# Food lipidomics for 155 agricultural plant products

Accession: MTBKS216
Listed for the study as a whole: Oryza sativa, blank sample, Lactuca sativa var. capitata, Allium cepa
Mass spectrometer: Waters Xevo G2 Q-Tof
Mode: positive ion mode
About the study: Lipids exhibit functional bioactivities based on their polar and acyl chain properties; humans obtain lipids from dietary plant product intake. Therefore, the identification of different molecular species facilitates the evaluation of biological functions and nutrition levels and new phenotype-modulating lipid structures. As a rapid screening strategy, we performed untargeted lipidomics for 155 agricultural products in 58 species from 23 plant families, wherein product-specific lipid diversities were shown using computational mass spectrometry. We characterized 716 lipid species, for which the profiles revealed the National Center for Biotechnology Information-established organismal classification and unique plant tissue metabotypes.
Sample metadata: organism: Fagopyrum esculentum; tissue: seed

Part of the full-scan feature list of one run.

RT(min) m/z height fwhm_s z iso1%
3.84 780.554 4.9e4 6 1 47
3.84 835.533 1.4e4 6 - -
3.84 742.538 1.0e4 5 1 40
3.84 576.506 3.1e3 6 - -
3.88 730.537 3.8e3 7 - -
3.88 615.498 2.7e3 9 - -
3.90 714.552 4.2e4 5 1 47
3.90 559.451 3.3e3 7 - -
3.90 648.524 2.0e3 9 1 38
3.93 427.378 3.2e4 6 1 31
3.93 764.547 1.1e4 9 1 47
3.96 729.526 3.1e3 4 - -
3.96 718.539 2.3e3 5 1 24
3.99 756.553 1.4e4 9 1 44
3.99 716.566 4.2e3 5 1 42
4.02 958.648 1.3e4 4 - -
4.05 782.569 6.3e5 7 1 48
4.05 854.574 4.7e4 5 1 45
4.05 527.457 3.4e4 7 1 37
4.05 837.548 1.5e4 5 - -
4.05 744.553 6.5e3 7 - -
4.05 840.617 3.6e3 7 - -
4.05 805.552 2.9e3 8 - -
4.08 578.515 1.2e4 7 1 44
4.08 859.526 4.1e3 7 - -
4.08 571.446 3.3e3 7 - -
4.11 732.553 7.1e3 6 - -
4.11 279.162 2.4e3 29 - -
4.11 617.513 2.2e3 10 - -
4.13 740.522 7.0e4 6 1 46
4.13 704.522 1.7e4 5 1 47
4.13 880.591 1.5e4 6 1 50
4.13 863.561 3.7e3 6 - -
4.13 770.569 3.4e3 10 - -
4.13 762.510 2.9e3 5 - -
4.15 650.535 1.2e4 10 1 42
4.15 766.561 1.2e4 6 - -
4.15 786.572 4.8e3 8 - -
4.19 730.537 1.6e4 9 - -
4.23 759.571 1.6e5 11 1 9
4.23 760.572 4.3e4 9 1 18
4.23 554.515 9.8e3 5 1 35
4.23 812.588 2.5e3 9 1 47
4.25 416.366 3.6e4 5 1 33
4.25 560.503 2.5e4 7 - -
4.25 960.659 4.8e3 5 - -
4.25 415.357 3.7e3 9 - -
4.27 758.568 1.2e5 11 - -
4.31 784.583 1.4e6 7 1 47
4.31 716.521 4.0e4 7 1 46
4.31 806.565 2.0e4 7 1 50
4.31 785.470 6.0e3 9 - -
4.31 822.541 4.7e3 7 - -
4.34 580.531 7.4e3 8 - -
4.37 652.548 1.5e4 9 1 50
4.37 706.535 1.1e4 7 - -
4.37 626.535 2.9e3 10 - -
4.40 742.535 1.1e5 7 1 45
4.40 764.525 4.5e3 7 - -
4.43 536.504 3.9e4 8 1 35
4.43 518.491 8.3e3 8 - -
4.43 227.136 2.2e3 9 - -
4.46 732.550 1.7e4 7 1 44
4.46 814.596 4.5e3 9 - -
4.50 760.582 4.3e5 9 1 49
4.50 748.580 1.8e4 6 - -
4.50 582.546 3.6e3 14 - -
4.50 630.508 2.6e3 7 - -
4.52 562.519 2.2e4 6 1 38
4.52 544.507 3.4e3 9 1 37
4.57 786.598 1.1e6 8 1 48
4.57 808.581 1.4e4 8 1 49
4.57 825.557 2.1e3 8 - -
4.60 718.536 3.7e4 7 1 39
4.60 844.652 7.9e3 8 - -
4.66 654.563 1.0e4 10 1 45
4.69 744.551 3.1e4 7 1 48
4.69 812.614 2.0e4 7 1 60
4.71 587.525 2.6e3 4 - -
4.78 632.524 5.1e4 8 1 44
4.78 615.498 2.8e3 4 - -
4.79 637.479 9.7e3 7 1 45
4.79 653.453 4.8e3 8 1 40
4.81 279.159 2.8e3 38 - -
4.82 147.932 2.5e3 67 - -
4.82 211.133 2.1e3 13 - -
4.84 537.534 2.3e4 5 1 42
4.86 582.508 3.6e3 7 - -
4.87 564.534 2.6e3 7 - -
4.88 392.283 2.1e3 10 1 20
4.89 227.128 2.5e3 72 - -
4.89 566.546 1.9e3 4 - -
4.91 776.615 1.8e4 6 1 48
4.91 798.595 4.9e3 9 1 42
4.92 613.482 3.6e3 6 1 24
4.92 562.517 2.7e3 5 - -
4.92 629.453 2.1e3 6 1 53
4.94 608.525 2.2e4 11 1 48
4.94 788.615 1.3e4 8 1 42
4.94 562.522 2.4e3 6 - -
4.94 427.378 2.4e3 36 - -
4.96 838.634 2.2e3 5 - -
4.99 814.632 1.7e4 8 1 49
4.99 816.653 1.3e4 7 1 48
5.04 634.541 4.4e5 10 1 44
5.04 655.471 1.2e4 11 1 42
5.04 648.555 6.6e3 8 1 39
5.04 704.585 2.4e3 13 - -
5.04 596.533 2.1e3 11 - -
5.08 639.497 2.9e4 11 1 43
5.08 617.514 2.3e4 7 - -
5.08 599.503 2.0e4 7 1 39
5.08 675.567 1.5e4 10 1 54
5.08 662.574 4.1e3 12 1 52
5.18 584.524 4.6e3 6 1 38
5.22 721.505 4.4e3 5 - -
5.24 615.495 2.4e4 9 1 43
5.24 680.479 2.2e4 7 1 48
5.24 663.454 1.8e4 7 1 48
5.24 631.470 1.0e4 8 1 46
5.24 624.554 4.2e3 8 - -
5.27 313.273 3.3e3 11 - -
5.30 610.540 2.7e5 11 1 44
5.30 651.567 9.6e3 10 1 45
5.30 337.276 2.3e3 11 - -
5.34 575.503 3.8e4 6 1 41
5.34 565.566 2.2e4 8 - -
5.34 593.511 6.9e3 11 - -
5.37 885.552 1.3e4 8 1 65
5.37 654.602 1.1e4 6 - -
5.41 636.556 7.2e5 10 1 43
5.41 601.519 6.3e4 8 1 43
5.41 677.578 3.0e4 8 1 43
5.41 641.513 2.6e4 11 1 43
5.41 676.551 2.1e4 8 - -
5.41 619.528 2.0e4 8 1 41
5.41 657.485 1.3e4 12 1 42
5.41 650.571 6.5e3 9 - -
5.41 664.586 4.9e3 11 - -
5.41 707.601 2.4e3 10 - -
5.47 844.685 2.3e4 6 - -
5.47 188.959 2.0e3 76 - -
5.49 866.672 5.2e3 7 1 51
5.52 591.498 2.5e3 6 - -
5.52 419.317 3.4e3 13 - -
5.52 624.557 3.1e3 8 1 39
5.52 662.573 5.7e3 6 1 62
5.55 656.614 2.3e3 7 - -
5.56 586.541 1.0e4 8 1 40
5.58 551.505 4.9e3 6 1 39
5.58 313.273 2.9e3 5 1 27
5.58 682.603 2.4e3 6 - -
5.58 1186.022 1.9e3 5 1 50
5.60 617.512 1.7e4 9 1 37
5.60 842.659 2.3e3 8 - -
5.61 633.485 6.6e3 11 - -
5.61 626.573 3.6e3 10 1 39
5.63 653.573 7.5e3 16 - -
5.66 612.557 1.8e5 10 1 43
5.66 577.519 4.7e4 6 1 37
5.66 653.579 1.1e4 9 1 45
5.66 595.531 8.6e3 9 - -
5.66 427.375 2.2e3 47 - -
5.68 1019.783 6.7e3 5 1 51
5.68 339.290 5.0e3 11 1 15
5.68 638.450 2.0e3 11 - -
5.74 638.572 3.9e5 11 1 43
5.74 603.535 5.3e4 9 1 45
5.74 678.567 4.0e4 6 - -
5.74 679.580 3.1e4 6 - -
5.74 643.528 1.9e4 11 1 46
5.74 621.545 1.0e4 9 1 35
5.74 659.502 1.0e4 11 1 36
5.74 680.594 1.0e4 9 - -
5.78 652.589 5.3e3 14 - -
5.78 764.644 2.6e3 9 - -
5.78 708.620 2.5e3 14 - -
5.84 593.597 7.8e3 5 1 41
5.87 854.687 3.6e3 7 1 55
5.87 670.550 2.2e3 5 1 19
5.89 664.588 4.6e4 9 1 49
5.89 705.620 5.0e3 6 1 35
5.89 629.551 3.6e3 6 - -
5.89 685.520 2.4e3 8 1 56
5.90 682.636 4.3e4 6 1 46
5.90 704.617 5.7e3 6 - -
5.90 995.781 3.1e3 6 1 58
5.91 149.024 2.3e3 88 - -
5.96 872.717 4.3e3 5 1 53
5.97 1004.766 5.4e3 5 1 76
5.97 887.570 4.2e3 5 1 65
5.97 1021.798 1.0e4 7 1 63
5.97 1026.749 3.5e3 5 1 65
6.00 614.570 2.2e3 3 - -
6.00 842.688 3.3e3 5 1 56
6.04 654.568 9.1e3 8 1 43
6.04 149.932 2.7e3 167 - -
6.05 419.315 4.4e3 40 - -
6.08 517.297 1.6e4 6 1 31
6.08 684.650 8.4e3 6 1 42
6.08 614.572 2.6e3 5 - -
6.10 766.654 2.7e3 5 1 49
6.12 680.585 3.8e4 6 1 47
6.12 721.605 2.2e3 6 - -
6.16 640.588 2.9e4 10 1 42
6.16 696.649 6.4e3 6 1 45
6.16 645.544 3.6e3 11 1 43
6.16 904.762 3.1e3 7 1 46
6.19 856.704 2.9e4 6 1 61
6.19 997.798 5.6e3 6 - -
6.19 861.658 5.4e3 4 1 55
6.21 980.771 2.9e3 7 1 59
6.22 680.610 2.3e3 5 - -
6.24 666.604 4.7e4 5 1 42
6.24 631.568 4.4e3 8 - -
6.24 818.687 2.5e3 5 1 45
6.24 707.624 1.9e3 5 - -
6.25 1023.815 7.8e3 5 1 76
6.25 1006.780 3.4e3 8 - -
6.26 671.562 5.2e3 11 1 49
6.26 687.529 2.6e3 8 - -
6.26 1028.772 2.1e3 11 - -
6.27 1023.807 8.6e3 5 1 70
6.27 1006.793 3.8e3 8 1 69
6.28 622.615 3.9e3 6 1 50
6.28 392.287 3.0e3 86 - -
6.31 692.615 2.2e3 5 - -
6.33 844.700 2.9e3 7 1 68
6.34 871.573 3.4e4 7 1 64
6.37 692.623 3.9e3 4 - -
6.39 680.656 3.3e3 6 1 43
6.40 832.702 2.0e4 6 1 58
6.40 710.667 1.1e4 7 1 49
6.44 837.659 4.5e3 7 1 53
6.46 392.289 3.6e3 6 - -
6.46 982.778 2.2e3 5 1 41
6.46 716.523 1.9e3 39 - -
6.47 999.813 3.2e3 5 1 65
6.49 279.160 2.8e3 16 - -
6.49 879.648 2.1e3 5 1 63
6.50 906.773 2.9e3 8 1 30
6.51 858.717 3.2e4 6 1 64
6.52 863.673 7.6e3 7 1 63
6.52 570.524 3.5e3 5 - -
6.52 279.164 2.2e3 4 - -
6.54 1025.826 2.0e3 6 1 83
6.57 928.761 2.1e3 8 1 73
6.58 392.284 2.7e3 4 1 20
6.58 642.602 2.3e3 9 - -
6.60 188.958 2.3e3 22 - -
6.61 392.287 3.7e3 51 - -
6.62 279.161 2.0e3 7 - -
6.64 912.764 8.4e3 8 - -
6.64 887.752 4.1e3 8 - -
6.64 227.129 1.9e3 26 - -
6.66 886.749 6.9e3 8 - -
6.66 694.661 3.3e3 4 1 63
6.67 419.315 4.8e3 117 - -
6.68 668.619 1.3e4 9 1 47
6.68 913.768 5.6e3 8 - -
6.73 190.959 2.0e3 19 - -
6.74 707.631 2.9e3 4 - -
6.75 689.622 9.9e3 5 1 54
6.75 729.618 2.2e3 4 1 62
6.75 724.660 3.2e3 5 1 54
6.78 814.666 3.4e3 3 1 37
6.78 708.634 2.2e3 4 - -
6.80 904.760 7.0e3 7 1 59
6.80 814.673 2.9e3 2 1 60
6.82 694.634 2.5e4 8 1 47
6.83 699.588 4.3e3 8 - -
6.83 659.597 2.0e3 6 1 31
6.85 650.648 2.0e3 6 - -
6.87 930.780 6.2e3 7 1 44
6.88 884.733 2.5e3 8 1 51
6.89 893.721 4.3e3 8 1 81
6.89 929.797 2.4e3 3 - -
6.90 888.765 3.6e4 7 1 59
6.90 853.728 2.8e3 7 1 70
6.90 909.682 2.5e3 5 - -
6.91 910.750 7.4e3 8 1 54
6.95 914.781 2.3e4 7 1 63
6.95 919.731 3.0e3 6 1 77
7.00 860.726 2.0e3 11 - -
7.03 880.759 2.3e3 7 1 50
7.03 891.787 2.2e3 5 1 29
7.05 705.618 3.5e3 3 1 42
7.05 665.624 1.2e4 5 1 54
7.06 683.635 2.9e3 6 1 48
7.07 427.379 2.3e3 76 1 39
7.09 906.775 5.7e3 9 - -
7.09 708.646 3.6e3 6 - -
7.09 670.635 2.3e3 5 1 49
7.10 691.639 9.9e3 5 1 60
7.10 709.652 3.7e3 7 1 63
7.11 864.764 9.5e3 6 1 48
7.11 932.793 4.7e3 11 1 73
7.11 798.735 2.3e3 8 - -
7.11 149.024 2.1e3 36 - -
7.11 731.629 2.1e3 4 - -
7.13 228.197 2.2e3 68 - -
7.15 696.649 1.2e4 8 1 46
7.15 812.654 9.4e3 5 1 60
7.18 886.749 2.5e4 8 1 62
7.18 953.787 2.2e3 7 1 71
7.20 912.763 2.7e4 9 1 62
7.20 890.779 2.5e4 7 1 55
7.21 895.733 2.9e3 8 - -
7.27 916.795 2.0e4 8 1 62
7.27 419.312 3.6e3 9 - -
7.28 712.661 4.7e3 9 1 46
7.28 862.748 4.0e3 16 1 44
7.28 921.753 2.0e3 8 1 76
7.31 722.665 1.5e4 8 1 49
7.31 727.622 2.7e3 9 1 52
7.33 853.679 5.3e3 6 1 86
7.35 812.656 6.4e4 6 1 60
7.35 942.813 5.9e3 7 1 72
7.35 903.529 5.0e3 5 1 43
7.35 901.527 4.1e3 6 1 49
7.35 795.629 2.6e3 6 1 42
7.36 817.612 3.0e3 7 1 46
7.37 934.813 4.0e3 6 1 58
7.37 893.806 2.1e3 14 - -
7.43 919.820 2.2e3 13 - -
7.45 888.765 8.7e4 8 1 59
7.45 893.720 7.6e3 7 1 60
7.45 929.792 6.7e3 9 1 53
7.45 909.693 2.6e3 8 1 63
7.49 914.780 6.4e4 9 1 61
7.49 919.743 4.4e3 7 1 75
7.49 892.784 3.0e3 4 - -
7.49 942.796 1.9e3 5 - -
7.50 919.733 5.4e3 11 1 61
7.50 955.809 4.8e3 10 1 77
7.50 935.709 3.1e3 3 - -
7.53 698.663 2.4e3 7 1 37
7.58 725.679 3.9e3 3 - -
7.59 940.794 4.3e3 9 - -
7.59 149.025 2.1e3 38 - -
7.60 866.724 2.4e3 5 1 74
7.61 724.681 7.4e3 8 - -
7.62 941.803 2.6e3 10 - -
7.63 941.791 3.2e3 5 - -
7.63 945.825 2.7e3 5 - -
7.63 714.676 2.3e3 6 1 45
7.64 911.706 2.4e3 10 1 70
7.64 905.806 1.9e3 7 - -
7.66 890.781 7.0e4 10 1 66
7.67 864.764 1.3e4 6 1 62
7.67 893.747 1.2e4 6 1 31
7.67 931.809 6.5e3 10 1 64
7.69 920.814 3.2e3 18 - -
7.71 957.821 6.7e3 11 1 83
7.71 945.832 3.4e3 7 1 85
7.71 920.833 2.2e3 6 - -
7.73 916.796 8.8e4 9 1 65
7.73 921.755 7.2e3 10 1 50
7.73 893.789 3.0e3 6 - -
7.73 937.734 2.6e3 12 - -
7.73 930.809 2.2e3 6 - -
7.73 911.724 2.1e3 8 - -
7.74 854.724 3.2e3 7 1 49
7.75 937.721 2.7e3 10 - -
7.77 959.823 2.2e3 7 - -
7.81 842.723 1.5e4 7 1 56
7.84 766.692 2.1e3 7 1 71
7.84 427.379 2.0e3 28 - -
7.89 942.812 1.7e4 7 1 72
7.89 866.780 1.1e4 5 1 57
7.90 873.695 3.7e3 8 1 66
7.90 792.705 3.7e3 7 1 56
7.92 868.741 6.5e4 7 1 65
7.92 909.762 4.3e3 7 1 46
7.94 935.784 9.2e3 7 - -
7.94 899.713 8.7e3 8 1 66
7.94 970.846 4.5e3 5 1 64
7.94 908.774 2.6e3 7 - -
7.96 894.756 1.9e5 7 1 61
7.96 892.796 6.3e4 8 1 67
7.96 933.825 5.8e3 7 1 53
7.96 915.686 5.1e3 8 1 51
7.96 909.772 3.5e3 8 - -
7.96 922.784 3.0e3 12 - -
8.01 918.812 8.4e4 7 1 59
8.01 856.740 1.8e4 7 1 66
8.01 706.649 8.9e3 7 1 52
8.01 923.773 6.8e3 6 - -
8.01 959.836 6.2e3 11 1 75
8.01 947.848 2.3e3 18 - -
8.01 939.754 2.1e3 5 - -
8.03 818.724 5.6e3 13 1 55
8.03 974.869 2.2e3 10 - -
8.03 279.161 1.9e3 18 - -
8.06 880.717 4.8e3 7 - -
8.06 882.752 4.6e3 9 1 60
8.08 844.738 8.4e4 9 1 63
8.08 944.824 1.6e4 14 1 73
8.08 849.694 5.3e3 6 - -
8.15 891.685 5.7e3 9 1 53
